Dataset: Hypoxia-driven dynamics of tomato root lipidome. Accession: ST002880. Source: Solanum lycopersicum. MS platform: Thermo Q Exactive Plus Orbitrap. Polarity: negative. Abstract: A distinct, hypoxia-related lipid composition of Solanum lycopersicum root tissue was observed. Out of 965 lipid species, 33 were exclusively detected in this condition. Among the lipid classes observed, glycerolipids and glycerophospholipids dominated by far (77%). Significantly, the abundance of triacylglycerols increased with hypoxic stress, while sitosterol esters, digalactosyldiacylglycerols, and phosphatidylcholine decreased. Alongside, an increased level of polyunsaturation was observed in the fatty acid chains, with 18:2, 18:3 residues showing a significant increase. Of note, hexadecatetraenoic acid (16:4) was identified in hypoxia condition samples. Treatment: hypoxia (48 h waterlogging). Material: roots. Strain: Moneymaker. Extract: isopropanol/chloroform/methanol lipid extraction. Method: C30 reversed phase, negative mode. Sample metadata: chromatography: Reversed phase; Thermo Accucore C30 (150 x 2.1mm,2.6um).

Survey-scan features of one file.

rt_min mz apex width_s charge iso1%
0.56 207.836 1.2e5 4 - -
0.56 188.932 1.2e5 5 - -
0.56 217.865 1.1e5 4 - -
0.56 229.937 9.3e4 4 - -
0.56 265.148 9.3e4 5 - -
0.56 226.978 9.0e4 4 - -
0.56 233.930 8.5e4 5 - -
0.56 112.988 8.0e4 12 - -
0.56 154.973 7.8e4 5 - -
0.56 249.978 7.6e4 8 - -
0.56 362.876 7.2e4 4 - -
0.56 158.990 5.9e4 9 - -
0.56 338.859 5.7e4 6 - -
0.56 112.988 5.5e4 14 - -
0.63 117.918 3.0e5 13 - -
0.63 115.915 7.9e4 9 - -
0.64 117.935 3.2e5 9 - -
0.64 100.925 3.1e5 6 - -
0.64 279.072 1.4e5 3 - -
0.65 197.807 1.8e5 9 - -
0.65 146.922 1.4e5 12 1 12
0.65 195.810 1.3e5 9 - -
0.65 158.977 7.1e4 12 - -
0.68 144.916 7.7e4 9 - -
0.69 148.938 6.3e4 10 - -
0.69 133.922 3.5e5 6 - -
0.71 205.839 7.8e4 4 - -
0.72 145.050 2.8e5 36 - -
0.72 197.807 2.0e5 4 - -
0.72 195.810 1.6e5 3 - -
0.72 128.034 1.1e5 4 - -
0.72 199.804 8.3e4 4 - -
0.72 207.836 7.4e4 4 - -
0.72 115.915 6.9e4 12 - -
0.72 116.034 5.9e4 4 - -
0.74 144.978 7.2e4 9 1 12
0.74 115.959 6.9e4 6 1 13
0.75 100.925 3.1e5 6 - -
0.78 226.978 7.0e4 3 - -
0.79 197.807 1.5e5 4 - -
0.79 195.810 9.9e4 4 - -
0.79 199.804 6.3e4 4 - -
0.82 100.925 4.3e5 6 - -
0.82 117.918 4.2e5 7 - -
0.82 114.933 3.6e5 12 - -
0.83 117.935 4.5e5 5 - -
0.83 130.928 2.4e5 14 - -
0.83 137.891 2.2e5 8 - -
0.83 165.893 2.0e5 3 - -
0.83 183.897 1.2e5 11 - -
0.83 115.879 1.1e5 8 - -
0.83 144.865 9.5e4 3 - -
0.83 112.988 9.1e4 12 - -
0.86 393.050 4.7e5 14 1 16
0.86 332.992 4.6e5 14 - -
0.86 517.133 2.7e5 11 1 23
0.86 112.981 2.3e5 16 - -
0.86 364.096 2.1e5 8 - -
0.86 261.914 1.8e5 14 - -
0.86 152.883 1.6e5 5 - -
0.86 563.123 1.5e5 10 - -
0.86 150.886 1.4e5 7 - -
0.86 295.025 1.2e5 11 - -
0.86 260.916 1.1e5 14 - -
0.86 559.128 9.3e4 6 - -
0.86 268.031 9.1e4 6 - -
0.86 126.952 8.2e4 6 - -
0.86 262.912 7.5e4 7 - -
0.86 200.020 7.4e4 8 - -
0.88 142.997 4.8e5 13 - -
0.88 316.948 4.8e5 6 - -
0.88 111.007 4.7e5 13 - -
0.88 335.099 4.6e5 6 - -
0.88 118.929 4.5e5 10 - -
0.88 348.054 4.4e5 8 - -
0.88 348.101 4.1e5 6 - -
0.88 481.112 3.9e5 8 - -
0.88 401.109 3.7e5 10 1 26
0.88 385.114 3.5e5 10 1 18
0.88 250.057 3.5e5 11 - -
0.88 228.903 2.9e5 7 - -
0.88 226.996 2.7e5 8 - -
0.88 332.922 2.3e5 6 - -
0.88 309.120 2.3e5 11 - -
0.88 329.087 2.1e5 14 - -
0.88 282.114 2.1e5 14 - -
0.88 108.901 2.0e5 6 - -
0.88 421.091 2.0e5 8 - -
0.88 565.193 1.9e5 11 - -
0.88 232.083 1.9e5 11 - -
0.88 350.051 1.8e5 6 - -
0.88 474.177 1.8e5 10 - -
0.88 242.025 1.8e5 8 - -
0.88 157.050 1.7e5 14 - -
0.88 127.036 1.5e5 10 - -
0.88 371.099 1.5e5 8 - -
0.88 145.013 1.4e5 13 - -
0.88 361.070 1.4e5 6 - -
0.88 379.126 1.4e5 10 - -
0.88 350.098 1.4e5 6 - -
0.88 623.240 1.3e5 11 1 59
0.88 659.217 1.3e5 6 - -
0.88 374.125 1.3e5 11 - -
0.88 483.109 1.3e5 6 - -
0.88 265.057 1.2e5 8 - -
0.88 669.246 1.2e5 13 - -
0.88 239.033 1.1e5 10 - -
0.88 115.002 1.1e5 14 - -
0.88 475.219 1.0e5 11 - -
0.88 199.022 1.0e5 6 - -
0.88 357.122 1.0e5 8 - -
0.88 383.148 1.0e5 6 - -
0.88 152.995 9.9e4 6 - -
0.88 204.051 9.7e4 10 - -
0.88 510.154 9.2e4 6 - -
0.88 296.063 9.1e4 6 - -
0.88 237.025 9.1e4 6 - -
0.88 212.020 8.9e4 8 - -
0.88 132.867 8.8e4 6 - -
0.88 185.045 8.5e4 6 - -
0.88 423.090 8.3e4 6 - -
0.88 457.208 8.2e4 13 - -
0.88 257.088 8.0e4 6 - -
0.88 447.150 7.9e4 10 - -
0.88 371.135 7.6e4 16 - -
0.88 375.166 6.9e4 13 - -
0.91 186.113 3.5e5 14 - -
0.91 255.091 1.9e5 8 - -
0.91 405.168 1.5e5 6 - -
0.91 431.193 1.5e5 13 - -
0.91 120.926 1.4e5 10 - -
0.91 299.090 1.4e5 6 - -
0.91 345.075 1.4e5 6 - -
0.91 217.054 1.2e5 13 - -
0.91 327.122 1.2e5 8 - -
0.91 215.032 8.2e4 6 - -
0.91 137.034 7.8e4 10 - -
0.91 213.963 7.6e4 8 - -
0.94 391.162 1.2e5 13 - -
0.94 225.061 1.1e5 19 - -
0.94 164.034 8.8e4 13 - -
0.94 367.152 7.9e4 8 - -
0.94 195.029 7.5e4 10 - -
0.94 280.908 7.3e4 6 - -
0.94 212.920 7.3e4 8 - -
0.97 407.156 3.7e5 11 - -
0.97 301.072 2.3e5 11 - -
0.97 333.193 9.3e4 16 - -
0.97 112.003 8.7e4 11 - -
0.97 174.012 8.3e4 10 - -
0.97 189.076 8.1e4 11 - -
0.97 247.046 8.1e4 10 - -
0.97 143.034 7.1e4 19 - -
0.99 181.050 3.9e5 13 - -
0.99 179.034 3.8e5 8 - -
0.99 159.029 3.6e5 11 - -
0.99 130.943 3.5e5 8 - -
0.99 147.065 3.5e5 13 - -
0.99 415.198 3.4e5 13 - -
0.99 172.024 3.2e5 11 - -
0.99 149.023 3.1e5 8 - -
0.99 243.124 3.1e5 13 - -
0.99 341.197 2.8e5 10 - -
0.99 271.155 2.7e5 11 - -
0.99 239.092 2.6e5 8 - -
0.99 431.229 2.6e5 13 - -
0.99 419.156 2.6e5 8 - -
0.99 117.054 2.6e5 8 - -
0.99 265.120 2.5e5 11 - -
0.99 417.214 2.5e5 13 - -
0.99 200.129 2.4e5 11 - -
0.99 337.151 2.3e5 11 - -
0.99 521.124 2.1e5 13 - -
0.99 167.034 2.1e5 10 - -
0.99 257.082 2.0e5 10 - -
0.99 203.056 2.0e5 13 - -
0.99 318.062 1.9e5 13 - -
0.99 331.123 1.8e5 10 - -
0.99 177.019 1.8e5 11 - -
0.99 218.030 1.7e5 11 - -
0.99 143.070 1.5e5 11 - -
0.99 461.203 1.5e5 13 - -
0.99 117.018 1.5e5 14 - -
0.99 229.108 1.5e5 10 - -
0.99 203.092 1.5e5 13 - -
0.99 487.219 1.5e5 8 - -
0.99 433.150 1.4e5 13 - -
0.99 391.125 1.4e5 6 - -
0.99 323.099 1.3e5 10 - -
0.99 241.108 1.3e5 13 - -
0.99 271.119 1.3e5 8 - -
0.99 279.135 1.3e5 6 - -
0.99 357.192 1.2e5 11 - -
0.99 235.061 1.2e5 11 - -
0.99 461.167 1.1e5 10 - -
0.99 161.045 9.6e4 13 - -
0.99 271.061 9.4e4 11 - -
0.99 289.166 9.2e4 14 - -
0.99 447.187 9.1e4 10 - -
0.99 569.245 8.6e4 11 - -
